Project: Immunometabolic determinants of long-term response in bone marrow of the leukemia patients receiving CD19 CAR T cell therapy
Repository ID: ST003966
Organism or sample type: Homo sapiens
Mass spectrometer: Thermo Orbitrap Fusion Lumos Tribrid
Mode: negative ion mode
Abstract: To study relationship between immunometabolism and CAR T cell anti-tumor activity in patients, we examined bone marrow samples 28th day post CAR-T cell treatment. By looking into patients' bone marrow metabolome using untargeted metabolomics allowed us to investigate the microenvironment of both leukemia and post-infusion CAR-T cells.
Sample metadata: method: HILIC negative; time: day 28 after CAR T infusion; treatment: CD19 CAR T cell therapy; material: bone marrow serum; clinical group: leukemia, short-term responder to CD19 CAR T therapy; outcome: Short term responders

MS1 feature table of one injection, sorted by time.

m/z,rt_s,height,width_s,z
101.061,2,3.8e5,3,-
305.082,2,2.8e5,2,-
213.056,2,2.1e5,2,-
227.202,3,1.1e6,3,1
146.966,3,9.4e5,3,-
337.236,3,6.0e5,4,1
290.969,3,3.8e5,7,1
241.217,3,3.1e5,4,1
341.966,3,3.0e5,28,1
157.123,3,2.7e5,3,-
161.914,3,1.7e5,12,-
199.170,3,1.5e5,4,-
282.252,3,1.4e5,47,-
115.076,3,1.2e5,4,-
171.139,3,9.3e4,6,-
185.155,3,7.5e4,3,-
269.249,4,6.7e5,4,1
365.267,4,6.4e5,5,1
263.940,4,5.5e5,29,1
379.252,4,4.1e5,4,1
351.221,4,2.7e5,3,-
311.296,4,2.4e5,7,1
119.947,4,2.0e5,44,-
143.991,4,1.9e5,46,-
76.970,4,1.7e5,45,-
221.031,4,1.3e5,33,-
297.280,4,1.3e5,14,-
417.323,4,1.2e5,22,1
121.944,4,8.1e4,42,-
432.954,4,7.5e4,44,-
268.942,4,1.9e5,10,-
113.994,4,1.9e5,3,-
253.217,4,1.3e5,47,-
256.961,5,3.1e5,21,-
213.880,5,8.6e4,23,-
257.819,5,7.9e4,35,-
177.903,5,7.3e4,42,-
160.935,5,1.2e5,43,-
206.155,5,1.1e5,47,-
119.976,5,7.8e4,44,-
155.002,6,1.2e6,48,1
232.925,6,4.0e5,29,-
279.233,6,1.9e5,48,-
265.947,6,1.4e5,44,-
292.891,6,1.2e5,16,-
314.928,6,1.1e5,22,-
144.045,6,2.5e5,48,-
120.017,6,9.0e4,47,-
196.994,7,2.9e5,45,-
95.025,7,2.2e5,48,-
287.975,8,1.1e5,42,-
142.020,10,1.5e5,47,-
179.038,10,5.3e5,47,-
113.994,10,2.0e5,3,-
156.991,10,1.1e5,45,-
263.950,12,3.9e5,44,-
254.961,12,1.3e5,42,-
351.134,12,1.0e5,44,-
369.127,12,9.9e4,43,-
116.972,12,1.5e5,45,-
248.960,12,1.1e5,44,-
94.925,12,1.1e5,29,-
329.153,12,9.9e4,42,-
255.822,12,9.7e4,22,-
194.989,13,1.1e5,48,-
161.046,13,1.1e5,47,-
383.143,13,7.5e4,41,-
156.001,13,7.3e4,43,-
217.042,13,1.3e5,46,-
113.994,14,1.7e5,5,-
92.928,15,1.3e5,41,-
215.092,15,8.9e4,46,-
116.072,15,8.2e4,46,-
212.911,16,9.1e4,46,-
118.992,16,7.4e4,45,-
194.906,17,2.5e5,42,-
136.991,17,1.2e5,47,-
171.027,17,7.4e4,38,-
236.953,17,7.4e4,21,-
289.999,18,2.7e5,50,-
124.122,18,4.9e5,50,-
160.911,18,1.2e5,47,-
356.172,19,1.2e5,45,-
309.171,19,6.3e5,47,-
113.994,19,1.7e5,3,-
283.080,21,5.7e5,48,-
138.020,21,1.6e5,51,-
310.174,21,1.3e5,47,-
90.028,21,1.2e5,43,-
99.926,22,5.1e5,49,-
116.933,22,1.0e5,45,-
185.082,22,8.8e4,45,-
122.033,22,8.6e4,48,-
131.035,22,1.1e5,47,-
120.020,22,7.6e4,43,-
172.958,23,4.7e5,43,-
113.989,23,3.1e5,50,-
319.231,23,8.0e4,45,-
113.994,24,1.9e5,6,-
182.032,26,1.0e5,46,-
353.216,29,9.5e4,46,-
171.078,29,1.6e5,48,-
174.934,29,1.0e5,47,-
159.066,30,7.4e4,45,-
220.147,30,3.1e5,47,-
277.183,30,2.1e5,47,-
305.216,30,1.7e5,46,1
113.994,30,1.7e5,6,-
288.003,30,1.5e5,46,-
93.009,30,1.4e5,13,-
199.134,30,1.1e5,47,-
313.175,30,1.0e5,46,-
295.182,30,8.8e4,44,-
298.247,30,8.2e4,45,-
236.105,31,1.2e6,47,-
102.010,31,2.3e5,16,-
207.139,31,1.4e5,47,-
227.165,32,9.6e4,47,-
222.158,34,1.7e5,47,-
237.109,34,1.6e5,47,-
186.114,34,1.3e5,47,-
113.994,34,1.7e5,5,-
131.071,34,7.4e4,47,-
269.212,36,3.0e5,51,-
227.973,36,2.1e5,47,-
229.145,37,1.1e5,47,-
103.040,38,1.9e5,47,-
291.200,39,2.0e5,46,-
288.013,39,1.5e5,47,-
313.239,39,8.5e4,47,-
311.185,39,8.4e4,43,-
112.015,40,3.9e5,47,-
288.009,40,1.9e5,45,-
284.083,40,1.1e5,47,-
299.075,40,8.1e4,45,-
298.156,40,3.4e5,47,-
265.075,40,1.8e5,47,-
165.019,40,1.5e5,47,-
239.129,40,1.3e5,47,-
94.995,40,7.9e4,47,-
251.096,40,7.8e4,43,-
114.934,41,4.4e5,48,-
228.160,41,2.3e5,47,-
154.099,41,1.2e5,47,-
117.056,41,1.0e5,47,-
255.197,41,1.0e5,47,-
378.154,41,8.9e4,45,-
113.994,41,1.6e5,9,-
114.949,41,1.4e5,50,-
104.010,41,9.0e4,38,-
122.976,42,1.1e5,47,-
89.027,42,9.7e4,16,-
328.168,42,9.2e4,43,-
117.929,43,9.7e5,48,1
159.939,43,8.7e5,49,1
448.934,43,5.7e5,3,-
213.150,43,1.6e5,47,-
243.160,43,1.5e5,47,-
158.945,43,1.4e5,46,-
143.071,43,1.4e5,47,-
460.934,43,1.2e5,3,-
459.327,43,7.8e4,42,-
242.176,43,1.0e6,48,1
163.076,43,6.2e5,55,-
235.121,43,3.2e5,47,-
103.004,43,2.6e5,45,-
375.179,43,2.5e5,45,-
201.906,43,1.9e5,45,-
285.888,43,1.7e5,45,-
299.149,43,1.2e5,47,-
290.034,43,8.1e4,2,-
169.087,43,7.5e4,47,-
221.155,44,1.1e6,47,-
253.083,44,4.8e5,3,-
289.992,44,3.3e5,48,-
246.950,44,3.2e5,3,-
118.927,44,2.7e5,48,-
269.082,44,1.2e5,47,-
265.038,44,1.1e5,3,-
292.192,44,1.0e5,47,-
411.094,44,7.7e4,45,-
353.826,44,7.3e5,3,-
355.824,44,3.8e5,3,-
351.829,44,3.5e5,3,-
201.957,44,3.1e5,47,-
285.044,44,2.6e5,4,-
337.039,44,1.8e5,4,-
246.920,44,1.3e5,2,-
290.176,44,1.2e5,47,-
235.025,44,1.1e5,3,-
100.946,44,1.0e5,3,-
329.034,44,7.5e4,2,-
379.195,45,1.1e6,3,1
381.211,45,8.1e5,3,1
279.015,45,7.7e5,4,1
254.013,45,7.6e5,5,1
285.007,45,4.9e5,7,-
299.023,45,4.7e5,4,-
156.945,45,3.6e5,49,-
222.992,45,2.6e5,4,-
